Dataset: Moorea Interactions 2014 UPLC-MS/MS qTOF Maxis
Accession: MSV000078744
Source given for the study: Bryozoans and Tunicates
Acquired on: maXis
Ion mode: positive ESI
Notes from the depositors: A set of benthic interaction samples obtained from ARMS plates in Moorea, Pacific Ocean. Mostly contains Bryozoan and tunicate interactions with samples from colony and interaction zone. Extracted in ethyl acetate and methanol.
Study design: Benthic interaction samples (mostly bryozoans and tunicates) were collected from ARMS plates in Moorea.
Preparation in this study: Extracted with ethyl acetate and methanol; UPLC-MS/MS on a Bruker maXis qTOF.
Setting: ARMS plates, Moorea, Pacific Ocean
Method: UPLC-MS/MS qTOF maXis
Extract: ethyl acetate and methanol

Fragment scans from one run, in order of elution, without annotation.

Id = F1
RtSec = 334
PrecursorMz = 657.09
# ProductMz,rel_int (%)
117.02,100
244.11,62
437.93,58
558.97,45
436.93,45
176.05,42
544.45,39
240.99,37
490.72,37
609.68,36

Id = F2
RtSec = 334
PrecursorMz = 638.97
# ProductMz,rel_int (%)
436.94,100
437.94,20
338.99,11
436.99,11
439.55,10
321.57,9
357.47,9
404.68,9
424.58,9
546.89,9

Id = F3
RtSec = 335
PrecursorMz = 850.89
# ProductMz,rel_int (%)
436.94,100
437.94,20
438.94,20
720.99,19
230.70,19
609.41,19
716.46,17
182.44,16
196.85,16
737.85,15

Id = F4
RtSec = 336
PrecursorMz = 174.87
# ProductMz,rel_int (%)
174.87,100
158.88,88
145.00,59
58.87,55
159.00,54
134.86,52
138.88,52
104.98,48
122.88,48
97.91,44

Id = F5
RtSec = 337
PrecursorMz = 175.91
# ProductMz,rel_int (%)
156.87,100
134.86,49
120.87,45
157.86,40
136.01,39
139.86,38
138.88,38
158.87,38
107.02,37
116.88,37

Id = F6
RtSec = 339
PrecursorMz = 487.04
# ProductMz,rel_int (%)
487.03,100
428.61,50
245.08,45
395.14,45
430.61,44
366.63,43
455.07,42
342.67,41
410.26,41
350.68,40

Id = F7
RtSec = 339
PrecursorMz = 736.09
# ProductMz,rel_int (%)
436.93,100
359.05,99
437.94,44
195.26,43
156.99,42
175.03,41
614.86,35
586.39,32
235.41,31
625.38,31

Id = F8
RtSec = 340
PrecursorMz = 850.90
# ProductMz,rel_int (%)
436.94,100
437.94,14
670.80,14
353.32,14
288.75,13
583.26,12
438.93,10
288.63,9
570.83,9
718.56,9

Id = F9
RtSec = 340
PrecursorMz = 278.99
# ProductMz,rel_int (%)
134.86,100
148.94,72
235.81,70
158.92,63
134.15,59
118.87,58
209.80,54
239.80,54
168.96,52
184.86,52

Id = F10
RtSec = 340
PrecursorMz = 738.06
# ProductMz,rel_int (%)
436.93,100
359.04,39
359.09,32
163.91,25
437.94,24
621.90,23
662.38,21
177.06,21
438.95,21
524.51,21

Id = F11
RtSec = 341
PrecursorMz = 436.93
# ProductMz,rel_int (%)
436.94,100
302.94,13
294.99,4
188.01,3
303.94,3
205.98,3
335.73,3
368.64,3
307.74,3
308.91,3

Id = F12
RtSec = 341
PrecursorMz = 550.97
# ProductMz,rel_int (%)
436.93,100
453.07,80
454.07,52
395.25,48
550.81,41
112.93,35
417.06,34
333.46,34
365.90,34
452.76,34

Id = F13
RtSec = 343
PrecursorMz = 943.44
# ProductMz,rel_int (%)
943.43,100
762.89,32
436.93,28
185.97,27
761.34,26
720.92,25
725.00,21
943.50,20
777.30,16
854.47,16

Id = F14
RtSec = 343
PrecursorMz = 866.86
# ProductMz,rel_int (%)
452.90,100
453.90,24
454.89,24
305.90,7
565.55,6
456.77,6
456.89,6
676.70,6
376.63,5
436.93,5

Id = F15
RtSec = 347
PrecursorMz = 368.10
# ProductMz,rel_int (%)
368.10,100
268.10,20
158.83,13
194.01,12
165.01,12
231.89,12
262.95,11
158.95,11
366.05,11
234.99,10

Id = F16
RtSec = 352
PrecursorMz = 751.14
# ProductMz,rel_int (%)
183.97,100
437.93,32
452.53,25
385.05,24
107.38,23
751.03,21
395.95,20
364.05,19
322.97,19
145.01,18

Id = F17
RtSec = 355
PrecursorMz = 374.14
# ProductMz,rel_int (%)
312.14,100
374.14,67
313.14,65
268.14,55
340.68,46
102.03,44
116.00,39
265.50,39
173.74,38
194.27,37

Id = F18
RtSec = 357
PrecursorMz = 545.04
# ProductMz,rel_int (%)
183.96,100
545.04,68
442.22,41
542.83,36
166.00,27
312.29,27
365.01,25
289.74,24
428.60,22
336.90,22

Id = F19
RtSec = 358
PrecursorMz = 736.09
# ProductMz,rel_int (%)
359.05,100
183.97,44
221.03,42
197.02,41
378.05,39
131.01,39
275.13,39
613.50,36
201.01,34
133.02,33

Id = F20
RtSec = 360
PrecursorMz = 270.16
# ProductMz,rel_int (%)
270.16,100
158.10,88
159.10,20
156.08,8
137.01,6
61.69,6
210.84,5
108.03,5
101.20,5
113.96,5

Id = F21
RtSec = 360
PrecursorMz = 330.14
# ProductMz,rel_int (%)
330.14,100
312.14,83
287.71,71
305.73,71
174.80,66
134.86,60
106.02,59
268.77,59
153.00,55
280.51,55

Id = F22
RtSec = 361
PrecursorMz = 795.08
# ProductMz,rel_int (%)
795.07,100
183.96,61
134.93,40
737.11,40
595.62,35
358.03,35
451.02,32
792.22,32
449.01,29
752.67,29

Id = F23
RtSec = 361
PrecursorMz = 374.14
# ProductMz,rel_int (%)
312.14,100
324.14,45
326.16,42
255.08,40
370.00,32
374.14,32
293.13,32
98.97,31
115.69,28
310.13,28

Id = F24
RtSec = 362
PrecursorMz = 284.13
# ProductMz,rel_int (%)
284.12,100
240.10,57
225.74,55
180.83,51
187.88,51
230.00,47
173.68,44
233.78,40
198.81,39
204.87,38

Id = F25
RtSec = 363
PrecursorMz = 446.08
# ProductMz,rel_int (%)
236.01,100
446.08,33
237.01,25
235.97,22
213.06,19
144.03,18
266.32,18
321.71,18
228.94,16
244.99,16

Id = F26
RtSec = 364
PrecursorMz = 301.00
# ProductMz,rel_int (%)
212.79,100
104.01,64
100.02,61
260.77,47
224.76,47
269.41,45
138.45,43
136.85,40
183.00,39
270.78,38

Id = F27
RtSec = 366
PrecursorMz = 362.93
# ProductMz,rel_int (%)
334.95,100
352.96,66
316.95,52
335.96,25
317.96,21
304.97,19
332.46,19
360.16,18
200.85,17
352.99,17

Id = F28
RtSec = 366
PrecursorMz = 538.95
# ProductMz,rel_int (%)
334.95,100
353.96,51
317.96,48
264.05,46
322.99,46
402.37,44
146.90,44
335.96,43
374.88,40
433.82,39

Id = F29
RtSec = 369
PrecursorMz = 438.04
# ProductMz,rel_int (%)
266.13,100
267.13,43
325.00,36
194.84,36
214.96,36
71.99,35
395.05,33
109.03,33
258.93,33
368.72,31

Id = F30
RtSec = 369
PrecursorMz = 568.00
# ProductMz,rel_int (%)
183.96,100
363.09,14
156.48,13
395.05,13
91.29,13
124.93,11
314.93,11
53.34,11
390.90,11
116.01,11

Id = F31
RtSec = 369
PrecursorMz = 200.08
# ProductMz,rel_int (%)
120.88,100
156.87,76
158.87,71
134.86,69
174.88,55
122.88,49
138.87,46
154.99,45
164.88,43
157.87,40

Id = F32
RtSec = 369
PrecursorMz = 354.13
# ProductMz,rel_int (%)
354.12,100
229.45,23
338.13,21
106.02,20
165.00,19
272.21,19
85.83,18
336.13,18
265.33,18
102.03,17

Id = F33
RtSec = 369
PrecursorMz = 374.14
# ProductMz,rel_int (%)
312.14,100
374.13,62
326.15,58
216.87,37
254.74,32
145.99,31
291.72,31
133.03,31
124.92,28
252.71,28

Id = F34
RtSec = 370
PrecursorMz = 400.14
# ProductMz,rel_int (%)
398.13,100
400.14,55
329.40,39
387.27,31
301.97,29
339.01,28
254.48,27
397.11,26
315.98,26
224.11,24

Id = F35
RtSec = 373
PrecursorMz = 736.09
# ProductMz,rel_int (%)
359.05,100
121.88,18
163.06,17
572.49,17
553.46,16
135.01,15
86.33,15
378.05,15
588.50,15
161.83,14

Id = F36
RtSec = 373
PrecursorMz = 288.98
# ProductMz,rel_int (%)
154.85,100
154.91,64
226.12,58
229.79,57
242.11,54
249.80,54
284.70,45
156.85,41
228.92,41
104.98,39

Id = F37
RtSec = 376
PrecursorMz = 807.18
# ProductMz,rel_int (%)
183.97,100
550.12,24
497.82,19
668.83,19
184.97,18
403.99,18
515.01,18
603.91,18
514.60,17
566.00,17

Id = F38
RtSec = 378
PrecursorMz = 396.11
# ProductMz,rel_int (%)
396.11,100
325.22,42
153.00,38
304.16,35
312.01,35
135.99,35
291.24,34
300.74,33
316.89,33
367.98,31

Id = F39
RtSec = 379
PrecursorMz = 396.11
# ProductMz,rel_int (%)
396.11,100
296.11,26
261.42,22
267.00,21
371.18,20
196.57,20
344.01,20
155.95,20
145.01,19
214.79,19

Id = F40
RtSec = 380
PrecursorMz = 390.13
# ProductMz,rel_int (%)
298.13,100
390.13,47
342.14,42
299.14,30
166.01,15
132.03,14
343.14,12
310.13,10
180.96,8
138.45,8

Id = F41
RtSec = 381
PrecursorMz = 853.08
# ProductMz,rel_int (%)
853.08,100
183.97,47
681.30,45
698.57,45
797.56,38
852.72,36
311.83,35
563.44,35
773.14,35
125.02,34

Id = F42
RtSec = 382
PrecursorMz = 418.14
# ProductMz,rel_int (%)
356.14,100
418.14,74
357.15,37
132.02,33
149.95,17
324.13,16
325.13,14
326.69,14
262.51,14
226.49,14

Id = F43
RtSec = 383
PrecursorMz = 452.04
# ProductMz,rel_int (%)
280.14,100
298.13,28
281.14,26
436.65,25
368.60,24
290.99,22
141.94,21
250.57,18
402.94,18
210.16,18

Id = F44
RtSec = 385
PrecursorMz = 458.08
# ProductMz,rel_int (%)
286.03,100
416.99,58
173.98,42
253.51,40
456.01,40
303.72,37
281.96,33
297.72,32
183.97,32
330.17,32

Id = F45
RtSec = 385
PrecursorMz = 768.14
# ProductMz,rel_int (%)
183.96,100
768.14,25
420.97,22
134.92,20
240.09,18
438.10,18
356.69,17
407.07,17
475.98,17
584.83,17

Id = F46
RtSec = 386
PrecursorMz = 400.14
# ProductMz,rel_int (%)
338.14,100
400.14,29
218.69,27
339.15,26
330.21,23
300.82,22
338.08,21
211.13,19
382.96,19
237.97,18

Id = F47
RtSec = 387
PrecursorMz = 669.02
# ProductMz,rel_int (%)
669.03,100
323.07,21
591.73,20
539.15,18
463.24,17
379.11,17
490.54,16
524.52,16
558.72,16
183.96,16

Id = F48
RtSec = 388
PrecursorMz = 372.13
# ProductMz,rel_int (%)
324.13,100
312.14,30
158.92,26
278.74,25
181.02,24
253.76,23
309.77,22
325.14,22
237.04,22
354.67,22

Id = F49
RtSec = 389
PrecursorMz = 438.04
# ProductMz,rel_int (%)
266.13,100
267.13,23
284.12,22
364.04,15
285.13,11
370.94,11
297.92,10
336.70,10
258.95,9
253.51,8

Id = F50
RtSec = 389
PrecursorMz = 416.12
# ProductMz,rel_int (%)
324.13,100
416.13,94
368.13,42
166.01,32
244.50,29
138.45,26
256.11,25
245.38,19
253.50,19
325.14,19

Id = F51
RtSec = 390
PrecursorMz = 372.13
# ProductMz,rel_int (%)
324.14,100
372.13,34
325.14,27
354.12,27
118.02,26
312.13,10
97.05,8
89.16,8
258.74,8
323.79,8

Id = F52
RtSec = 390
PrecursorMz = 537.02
# ProductMz,rel_int (%)
537.02,100
395.04,15
165.03,15
223.01,15
319.28,13
430.60,13
106.99,13
261.97,13
418.92,13
497.68,13

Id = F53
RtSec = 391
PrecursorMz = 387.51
# ProductMz,rel_int (%)
340.98,100
317.00,68
192.89,67
215.94,67
293.00,63
136.85,62
304.24,62
256.12,61
298.99,61
355.04,56

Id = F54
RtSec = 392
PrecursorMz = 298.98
# ProductMz,rel_int (%)
158.10,100
187.11,62
159.10,57
186.11,52
299.18,51
138.45,48
130.95,40
104.05,35
100.14,35
130.24,32

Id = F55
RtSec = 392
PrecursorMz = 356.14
# ProductMz,rel_int (%)
356.14,100
338.14,72
286.26,54
278.18,46
356.07,46
154.03,43
340.14,42
210.93,40
121.04,39
164.99,39

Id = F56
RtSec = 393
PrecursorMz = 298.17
# ProductMz,rel_int (%)
298.17,100
158.10,41
186.11,19
194.80,18
170.92,17
241.06,15
103.04,15
86.43,14
159.10,14
97.79,14

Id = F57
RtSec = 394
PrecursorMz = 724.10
# ProductMz,rel_int (%)
183.97,100
583.18,60
584.17,50
255.91,40
254.41,34
360.42,34
281.11,32
243.04,32
482.61,32
346.05,31

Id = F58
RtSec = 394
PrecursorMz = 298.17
# ProductMz,rel_int (%)
298.17,100
158.10,64
47.00,35
261.95,33
178.91,32
166.97,29
231.79,29
158.83,25
162.91,25
172.11,25

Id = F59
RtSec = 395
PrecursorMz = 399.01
# ProductMz,rel_int (%)
399.08,100
225.36,57
98.93,47
179.21,47
338.92,45
129.45,44
155.48,42
125.02,41
142.85,40
245.83,40

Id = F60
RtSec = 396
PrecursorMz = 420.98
# ProductMz,rel_int (%)
320.95,100
420.98,83
146.89,75
220.92,64
419.03,53
254.88,31
166.95,30
339.00,29
370.05,28
346.66,27
